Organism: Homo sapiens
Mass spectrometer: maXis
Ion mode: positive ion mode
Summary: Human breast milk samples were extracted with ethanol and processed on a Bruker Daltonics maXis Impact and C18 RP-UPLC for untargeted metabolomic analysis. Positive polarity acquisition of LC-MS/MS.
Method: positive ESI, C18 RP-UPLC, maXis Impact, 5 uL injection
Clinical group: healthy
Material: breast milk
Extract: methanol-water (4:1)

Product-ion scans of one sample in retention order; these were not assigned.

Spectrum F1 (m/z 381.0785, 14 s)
138.052 ... 2, 149.029 ... 1, 246.055 ... 1, 355.230 ... 1, 365.104 ... 1, 381.080 ... 100

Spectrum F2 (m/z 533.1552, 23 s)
182.033 ... 20, 191.038 ... 44, 200.044 ... 27, 263.059 ... 19, 272.065 ... 49, 279.039 ... 13, 281.072 ... 26, 321.049 ... 12, 344.088 ... 13, 353.091 ... 40, 362.096 ... 100, 363.062 ... 6, 363.095 ... 10, 381.073 ... 6

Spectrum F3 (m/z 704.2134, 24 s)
127.038 ... 1, 145.049 ... 5, 163.059 ... 14, 204.086 ... 2, 263.060 ... 2, 272.064 ... 3, 281.070 ... 2, 325.113 ... 6, 343.123 ... 2, 353.091 ... 6, 362.096 ... 37, 363.099 ... 3, 365.105 ... 100, 366.108 ... 6

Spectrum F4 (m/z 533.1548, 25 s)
182.033 ... 18, 191.038 ... 41, 200.043 ... 28, 242.055 ... 6, 261.028 ... 10, 263.060 ... 26, 272.065 ... 50, 279.039 ... 12, 281.070 ... 23, 321.048 ... 14, 344.088 ... 10, 353.091 ... 38, 362.096 ... 100, 363.099 ... 11

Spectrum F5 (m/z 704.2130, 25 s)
145.050 ... 4, 163.060 ... 14, 164.064 ... 1, 204.086 ... 2, 263.059 ... 2, 272.065 ... 3, 281.072 ... 3, 325.112 ... 6, 343.124 ... 1, 353.090 ... 6, 362.096 ... 38, 363.099 ... 3, 365.105 ... 100, 366.109 ... 7

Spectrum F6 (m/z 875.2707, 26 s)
281.065 ... 1, 353.092 ... 6, 362.096 ... 100, 363.100 ... 7, 364.097 ... 2, 533.156 ... 12, 533.658 ... 3, 534.156 ... 2

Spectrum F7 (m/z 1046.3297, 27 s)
163.060 ... 6, 204.086 ... 2, 325.112 ... 5, 343.122 ... 3, 362.096 ... 100, 363.100 ... 8, 364.100 ... 3, 365.105 ... 11, 366.137 ... 3, 533.155 ... 52, 533.653 ... 16, 534.160 ... 7, 534.662 ... 2, 702.231 ... 2

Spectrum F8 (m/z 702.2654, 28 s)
127.038 ... 3, 145.049 ... 13, 163.059 ... 36, 164.064 ... 2, 263.060 ... 4, 272.064 ... 8, 281.071 ... 5, 325.112 ... 13, 343.123 ... 4, 344.089 ... 3, 353.091 ... 18, 362.096 ... 100, 363.097 ... 5, 365.105 ... 9

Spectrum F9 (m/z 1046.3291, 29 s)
163.060 ... 5, 325.113 ... 6, 343.122 ... 3, 353.091 ... 2, 362.096 ... 100, 363.099 ... 8, 364.092 ... 2, 365.103 ... 11, 366.137 ... 2, 533.153 ... 45, 533.656 ... 16, 534.156 ... 5, 534.661 ... 3, 704.211 ... 2

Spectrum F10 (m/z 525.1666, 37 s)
138.066 ... 17, 163.061 ... 30, 181.071 ... 100, 182.076 ... 20, 183.049 ... 47, 184.071 ... 56, 192.053 ... 16, 263.057 ... 17, 264.078 ... 35, 305.075 ... 14, 345.104 ... 25, 347.078 ... 20, 354.114 ... 28, 365.097 ... 19

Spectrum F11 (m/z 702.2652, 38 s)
127.039 ... 3, 145.050 ... 11, 163.059 ... 30, 164.062 ... 3, 263.059 ... 3, 272.065 ... 8, 281.070 ... 6, 325.113 ... 13, 343.122 ... 4, 344.087 ... 3, 353.091 ... 14, 362.096 ... 100, 363.098 ... 7, 365.106 ... 10

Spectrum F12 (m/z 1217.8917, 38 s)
204.088 ... 8, 325.114 ... 7, 343.125 ... 7, 360.150 ... 6, 362.098 ... 100, 363.102 ... 9, 365.103 ... 22, 366.144 ... 11, 533.153 ... 90, 533.654 ... 42, 534.154 ... 10, 704.208 ... 7, 704.717 ... 6, 876.297 ... 12

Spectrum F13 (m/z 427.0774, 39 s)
142.999 ... 9, 170.995 ... 22, 177.007 ... 8, 185.012 ... 14, 195.013 ... 10, 201.007 ... 15, 203.023 ... 12, 219.022 ... 12, 237.025 ... 15, 261.027 ... 58, 279.036 ... 100, 280.044 ... 10, 297.046 ... 19, 321.047 ... 12

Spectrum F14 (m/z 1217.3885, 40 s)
325.114 ... 11, 343.126 ... 7, 360.148 ... 7, 362.098 ... 100, 363.098 ... 9, 365.106 ... 15, 366.138 ... 10, 512.200 ... 7, 533.156 ... 81, 533.656 ... 39, 534.155 ... 13, 704.218 ... 11, 704.711 ... 5, 876.293 ... 9

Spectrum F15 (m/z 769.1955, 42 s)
261.028 ... 14, 279.038 ... 39, 280.999 ... 10, 321.047 ... 52, 365.107 ... 21, 393.075 ... 17, 427.074 ... 52, 428.076 ... 10, 429.081 ... 10, 483.102 ... 100, 484.106 ... 20, 485.119 ... 9, 603.159 ... 23, 604.158 ... 14

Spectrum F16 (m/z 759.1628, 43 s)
261.028 ... 34, 279.039 ... 52, 321.049 ... 79, 322.053 ... 13, 362.086 ... 11, 395.087 ... 13, 417.043 ... 23, 419.051 ... 18, 435.057 ... 63, 437.057 ... 23, 483.102 ... 100, 483.163 ... 12, 484.105 ... 38, 603.143 ... 51

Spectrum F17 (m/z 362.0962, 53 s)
98.979 ... 61, 105.034 ... 100, 127.036 ... 83, 141.022 ... 47, 145.056 ... 63, 158.027 ... 43, 161.010 ... 39, 164.076 ... 48, 165.007 ... 47, 191.042 ... 43, 243.099 ... 42, 261.034 ... 52, 279.038 ... 62, 294.172 ... 52

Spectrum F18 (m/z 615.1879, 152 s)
149.061 ... 3, 213.085 ... 4, 245.976 ... 4, 301.070 ... 16, 302.074 ... 6, 337.105 ... 100, 338.115 ... 35, 346.965 ... 5, 352.915 ... 4, 411.975 ... 4, 412.886 ... 4, 424.983 ... 4, 426.923 ... 3, 434.454 ... 3

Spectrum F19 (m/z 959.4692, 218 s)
183.150 ... 22, 184.150 ... 5, 190.123 ... 4, 211.143 ... 26, 242.161 ... 6, 286.177 ... 100, 287.178 ... 16, 385.240 ... 9, 629.324 ... 4, 729.382 ... 6, 807.350 ... 5, 858.397 ... 8, 858.897 ... 4, 864.099 ... 4

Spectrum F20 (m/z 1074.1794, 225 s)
211.143 ... 9, 286.178 ... 100, 287.175 ... 7, 302.170 ... 11, 496.763 ... 9, 730.880 ... 7, 822.273 ... 10, 845.708 ... 8, 850.378 ... 7, 903.068 ... 7, 918.241 ... 9, 940.443 ... 14, 978.805 ... 8, 979.127 ... 8

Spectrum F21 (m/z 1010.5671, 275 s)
169.133 ... 47, 197.129 ... 54, 205.117 ... 45, 230.114 ... 32, 280.166 ... 34, 325.186 ... 100, 396.225 ... 57, 426.231 ... 31, 509.304 ... 33, 572.325 ... 27, 572.828 ... 24, 622.388 ... 32, 729.405 ... 34, 862.481 ... 38

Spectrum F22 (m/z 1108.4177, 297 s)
198.124 ... 10, 211.142 ... 8, 226.121 ... 42, 227.116 ... 10, 327.164 ... 10, 345.177 ... 100, 346.174 ... 10, 436.253 ... 25, 437.259 ... 7, 555.311 ... 11, 598.302 ... 8, 780.427 ... 20, 781.428 ... 13, 879.501 ... 8

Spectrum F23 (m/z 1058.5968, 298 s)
129.102 ... 21, 183.148 ... 28, 211.143 ... 37, 226.117 ... 100, 227.119 ... 28, 242.151 ... 32, 323.172 ... 36, 327.172 ... 24, 340.190 ... 22, 354.177 ... 22, 436.256 ... 52, 508.227 ... 23, 511.281 ... 27, 624.354 ... 25

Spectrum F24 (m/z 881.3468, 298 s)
110.072 ... 29, 129.104 ... 20, 183.148 ... 64, 211.146 ... 34, 226.118 ... 100, 226.153 ... 30, 227.121 ... 19, 233.127 ... 22, 245.130 ... 23, 323.171 ... 34, 426.235 ... 18, 437.261 ... 20, 453.247 ... 18, 624.366 ... 24

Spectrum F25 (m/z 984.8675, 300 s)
129.102 ... 18, 183.149 ... 44, 197.129 ... 17, 198.123 ... 15, 200.138 ... 15, 211.144 ... 44, 226.117 ... 100, 323.170 ... 35, 354.174 ... 25, 436.254 ... 27, 507.227 ... 15, 511.288 ... 16, 624.373 ... 23, 697.370 ... 19

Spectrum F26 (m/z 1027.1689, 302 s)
115.084 ... 32, 181.096 ... 20, 183.149 ... 39, 198.122 ... 25, 211.143 ... 57, 226.119 ... 100, 245.130 ... 20, 323.172 ... 35, 340.174 ... 21, 366.142 ... 24, 436.249 ... 33, 453.245 ... 29, 470.245 ... 19, 511.282 ... 29

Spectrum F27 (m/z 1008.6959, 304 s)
110.069 ... 15, 115.085 ... 14, 169.132 ... 16, 183.148 ... 46, 198.125 ... 17, 211.142 ... 45, 217.135 ... 15, 226.118 ... 100, 294.183 ... 16, 323.171 ... 15, 354.179 ... 19, 436.258 ... 26, 598.302 ... 15, 624.368 ... 22

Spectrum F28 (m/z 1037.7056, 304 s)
115.086 ... 18, 136.076 ... 23, 183.147 ... 53, 198.125 ... 20, 211.143 ... 47, 217.132 ... 17, 226.118 ... 100, 227.121 ... 19, 268.164 ... 22, 323.168 ... 17, 340.167 ... 22, 436.255 ... 26, 511.286 ... 22, 624.364 ... 21

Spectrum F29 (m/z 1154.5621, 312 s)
183.150 ... 36, 197.128 ... 35, 198.124 ... 34, 203.120 ... 60, 211.145 ... 29, 217.134 ... 19, 226.118 ... 100, 226.149 ... 20, 227.123 ... 19, 309.151 ... 19, 323.177 ... 24, 327.164 ... 21, 410.255 ... 19, 436.256 ... 34

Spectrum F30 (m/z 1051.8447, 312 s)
110.071 ... 18, 155.118 ... 26, 183.149 ... 45, 197.127 ... 31, 203.121 ... 41, 211.144 ... 45, 226.117 ... 100, 310.211 ... 18, 323.172 ... 28, 354.178 ... 23, 436.257 ... 30, 453.247 ... 19, 598.302 ... 27, 624.377 ... 18
